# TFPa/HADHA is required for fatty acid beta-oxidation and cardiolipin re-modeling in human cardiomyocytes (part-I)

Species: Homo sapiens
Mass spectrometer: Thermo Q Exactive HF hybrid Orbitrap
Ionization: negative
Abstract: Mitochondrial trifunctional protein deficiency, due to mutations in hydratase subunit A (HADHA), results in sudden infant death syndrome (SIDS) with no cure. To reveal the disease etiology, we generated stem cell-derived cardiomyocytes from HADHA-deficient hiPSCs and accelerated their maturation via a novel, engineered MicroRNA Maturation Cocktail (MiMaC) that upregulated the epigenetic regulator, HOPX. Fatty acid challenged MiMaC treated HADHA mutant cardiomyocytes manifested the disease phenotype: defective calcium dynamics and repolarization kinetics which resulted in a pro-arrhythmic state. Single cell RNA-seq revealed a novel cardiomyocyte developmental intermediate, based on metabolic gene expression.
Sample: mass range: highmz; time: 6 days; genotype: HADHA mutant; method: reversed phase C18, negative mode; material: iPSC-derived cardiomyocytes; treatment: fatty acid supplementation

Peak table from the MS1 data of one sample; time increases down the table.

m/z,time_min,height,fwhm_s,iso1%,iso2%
1683.1117,4.68,1.8e4,2,100,-
1651.0992,4.68,1.4e5,2,65,35
1643.1104,4.68,1.3e5,3,94,50
1576.0876,4.68,8.1e4,2,93,-
1723.0968,4.68,7.4e4,2,99,-
1675.0931,4.68,6.9e4,2,87,60
1669.1316,4.68,5.6e4,3,74,43
1614.0744,4.68,5.1e4,4,95,-
1625.0800,4.68,5.1e4,3,-,-
1584.0896,4.68,4.6e4,2,-,-
1693.1384,4.68,4.3e4,2,90,60
1550.0825,4.68,3.7e4,4,-,-
1606.0956,4.68,3.1e4,3,87,-
1582.1050,4.68,3.0e4,4,63,-
1699.0895,4.68,2.9e4,3,89,-
1494.0640,4.68,2.6e4,2,-,-
1637.1065,4.68,1.9e4,3,135,-
1271.7852,4.69,3.2e4,4,76,-
1745.0780,4.69,2.1e4,2,101,-
1661.1125,4.69,2.0e4,3,-,-
1910.3455,4.69,1.8e4,5,100,74
1648.0747,4.69,1.2e5,2,106,-
1600.0814,4.69,8.8e4,2,95,72
1672.0622,4.69,7.0e4,2,87,60
1575.0629,4.69,3.4e4,2,-,-
1665.1093,4.69,2.5e4,3,-,-
1548.0761,4.69,2.7e4,2,-,-
1670.0442,4.69,2.5e4,2,111,-
1500.0594,4.69,3.3e4,2,-,-
1599.0825,4.69,3.2e4,2,-,-
1617.0836,4.70,6.6e4,6,-,-
1624.0714,4.70,5.7e4,5,-,-
1453.1011,4.70,4.9e4,4,77,-
1574.0695,4.70,3.6e4,2,-,-
1598.1026,4.70,3.1e4,3,-,-
1551.0873,4.70,3.0e4,5,-,-
1527.0803,4.70,2.8e4,2,-,-
1289.7714,4.70,2.8e4,3,74,35
1698.0710,4.70,2.4e4,2,-,-
1964.3183,4.70,2.1e4,3,-,-
1492.0559,4.70,4.9e4,3,63,-
1603.1137,4.70,4.4e4,4,-,-
1588.0834,4.70,4.3e4,2,-,-
1496.0470,4.70,3.1e4,2,-,-
1502.0691,4.70,2.7e4,2,-,-
1481.0654,4.70,2.4e4,1,61,-
1654.1265,4.70,2.0e4,1,-,-
1590.0681,4.70,1.1e5,3,101,107
1640.0923,4.70,7.8e4,3,92,88
1556.0982,4.70,6.7e4,3,92,-
1524.0637,4.70,3.8e4,2,55,-
1365.0430,4.70,2.2e4,2,86,-
1468.0374,4.70,1.9e4,1,-,-
1571.1061,4.71,1.4e5,3,-,-
1506.0744,4.71,8.3e4,3,93,-
1549.0905,4.71,3.8e4,4,-,-
1497.0433,4.71,2.6e4,2,143,99
1446.0324,4.71,7.3e4,3,83,64
1532.0912,4.71,5.8e4,4,80,-
1546.1036,4.72,1.2e5,6,89,51
1552.0810,4.72,6.0e4,5,-,-
1931.8578,4.72,1.7e4,3,71,-
1913.2948,4.72,7.7e4,2,98,67
1529.1100,4.72,7.5e4,2,66,30
1500.6055,4.72,4.5e4,3,144,-
1426.0294,4.72,3.3e4,3,91,81
1574.1092,4.72,2.4e4,1,-,-
1942.3336,4.72,2.2e4,3,106,-
1338.9247,4.72,2.2e4,2,147,-
1929.3683,4.72,1.7e4,4,134,-
1467.1161,4.72,1.2e5,4,-,-
1469.1159,4.72,5.1e4,4,-,-
1436.0607,4.72,4.2e4,2,103,46
1917.3666,4.72,3.7e4,3,86,62
1512.6152,4.72,3.1e4,2,125,-
1525.6160,4.72,2.5e4,3,232,-
1936.3514,4.72,2.3e4,3,77,73
1931.3595,4.72,2.2e4,4,84,-
1351.9310,4.72,2.1e4,2,110,-
1373.9153,4.72,2.1e4,2,174,-
1622.0439,4.73,5.0e4,2,102,-
1553.0816,4.73,5.0e4,4,-,-
1543.1459,4.73,3.6e4,3,74,-
1402.0509,4.73,2.6e4,3,-,-
1540.5575,4.73,2.6e4,2,100,-
1455.0995,4.73,2.6e4,4,-,-
1870.3708,4.73,2.1e4,2,113,75
1461.0988,4.73,2.0e4,2,104,-
1404.0231,4.73,1.9e4,3,-,-
1726.6849,4.73,1.7e4,2,166,-
1826.8757,4.73,1.7e4,2,225,-
1738.7023,4.73,1.7e4,2,105,-
1479.1177,4.73,1.0e5,3,87,49
1474.6106,4.73,6.3e4,2,112,-
1939.3132,4.73,4.1e4,3,108,85
1514.0386,4.73,3.9e4,4,-,-
1499.6132,4.73,3.6e4,2,-,-
1852.3795,4.73,3.2e4,2,116,-
1891.3781,4.73,2.9e4,3,128,-
1551.5870,4.73,2.8e4,3,139,76
1505.0927,4.73,2.6e4,2,-,-
1392.0084,4.73,2.2e4,2,94,-
1882.8690,4.73,2.1e4,2,71,63
1877.8888,4.73,1.9e4,3,170,-
1877.3853,4.73,1.9e4,2,171,-
1554.1097,4.74,4.9e4,3,-,-
1915.8702,4.74,2.2e4,3,130,-
1930.8582,4.74,2.2e4,3,-,-
1386.9219,4.74,2.1e4,3,147,-
1490.5902,4.74,1.7e4,3,-,-
1588.1166,4.74,4.2e4,3,-,-
1863.8823,4.74,1.9e4,3,133,-
1403.0347,4.74,3.0e4,2,-,-
1516.0600,4.74,2.8e4,2,-,-
1612.1056,4.74,2.6e4,3,-,-
1890.3781,4.74,2.5e4,2,-,-
1882.3681,4.74,2.1e4,3,-,-
1907.3660,4.74,2.1e4,3,76,-
1869.8658,4.74,2.1e4,3,123,95
1510.6155,4.74,1.9e4,2,159,-
1518.6141,4.74,1.9e4,2,-,-
1863.3788,4.74,1.7e4,2,144,-
1692.0373,4.74,2.1e4,4,105,-
1450.0666,4.74,1.9e4,2,-,-
1555.1237,4.75,4.5e4,3,-,-
1587.1102,4.75,4.3e4,4,-,-
1489.6016,4.75,3.5e4,2,-,-
1538.6201,4.75,2.2e4,2,129,-
1563.5987,4.75,1.7e4,3,118,-
1569.1641,4.75,1.6e4,1,-,-
1589.1259,4.75,4.2e4,3,-,-
1500.1148,4.75,3.3e4,2,-,-
1353.0020,4.75,2.5e4,3,82,-
1916.3731,4.75,1.8e4,1,-,-
1892.8774,4.75,3.0e4,1,82,-
1583.1137,4.75,2.6e4,6,-,-
1549.0934,4.75,2.3e4,2,-,-
1599.1174,4.75,1.9e4,2,-,-
1379.0118,4.75,4.7e4,3,102,49
1598.1348,4.75,4.0e4,3,-,-
1610.1009,4.75,3.8e4,3,93,-
1415.8272,4.75,2.7e4,2,66,-
1430.0329,4.75,2.0e4,4,-,-
1565.5823,4.75,2.0e4,3,69,-
1666.1123,4.75,3.6e4,3,110,79
1376.0529,4.75,1.9e4,3,93,-
1496.0903,4.76,1.3e5,2,89,50
1482.0770,4.76,6.0e4,3,82,47
1472.0528,4.76,3.8e4,1,-,-
1519.1524,4.76,3.0e4,2,112,-
1574.1217,4.76,2.7e4,2,-,-
1624.1263,4.76,2.7e4,1,83,-
1474.0447,4.76,2.6e4,2,-,-
1579.0883,4.76,2.2e4,4,-,-
1505.1253,4.76,2.1e4,2,66,-
1580.1228,4.76,2.1e4,2,93,-
1745.0625,4.76,2.0e4,1,104,-
1609.1306,4.77,1.8e4,1,-,-
1527.0878,4.77,1.7e4,2,-,-
1616.1537,4.77,1.0e5,3,102,54
1499.0740,4.77,4.1e4,4,79,43
1487.0318,4.77,2.6e4,2,95,42
1536.0342,4.78,1.2e5,3,86,44
1675.0973,4.78,8.7e4,3,101,94
1723.0933,4.78,7.6e4,2,98,-
1590.1171,4.78,6.8e4,2,101,-
1405.0274,4.78,5.7e4,3,83,41
1663.1285,4.78,5.4e4,2,115,84
1604.1217,4.78,4.2e4,4,80,-
1584.0338,4.78,3.5e4,4,92,-
1534.1090,4.78,2.9e4,6,72,-
1747.0769,4.78,2.5e4,2,107,-
1714.1356,4.78,2.4e4,2,114,-
1500.9657,4.78,2.2e4,1,82,-
1683.1137,4.78,2.1e4,2,91,109
1680.0865,4.78,1.8e4,2,107,-
1475.0329,4.78,1.8e4,2,138,-
1386.8802,4.78,1.7e4,2,50,-
1719.1487,4.78,1.2e5,2,98,56
1801.1283,4.78,1.1e5,2,-,-
1729.1376,4.78,1.1e5,3,43,19
1716.1526,4.78,8.8e4,2,104,52
1650.0829,4.78,8.2e4,1,-,-
1525.1089,4.78,6.8e4,4,-,-
1825.1355,4.78,5.2e4,3,57,-
1699.0931,4.78,4.0e4,2,123,-
1880.1171,4.78,3.8e4,2,-,-
1213.7563,4.78,3.3e4,2,94,33
1775.1238,4.78,3.0e4,3,-,-
1615.0835,4.78,2.7e4,4,-,-
1769.0937,4.78,2.7e4,3,108,72
1783.1213,4.78,2.6e4,3,116,68
1561.0415,4.78,2.6e4,2,-,-
1746.1686,4.78,2.6e4,2,-,-
1660.1042,4.78,2.5e4,3,85,102
1882.1240,4.78,2.2e4,2,70,-
1828.1610,4.78,2.1e4,3,-,-
1706.1126,4.78,1.9e4,2,53,40
1680.1320,4.78,1.8e4,2,-,-
1673.0462,4.78,2.4e4,2,121,-
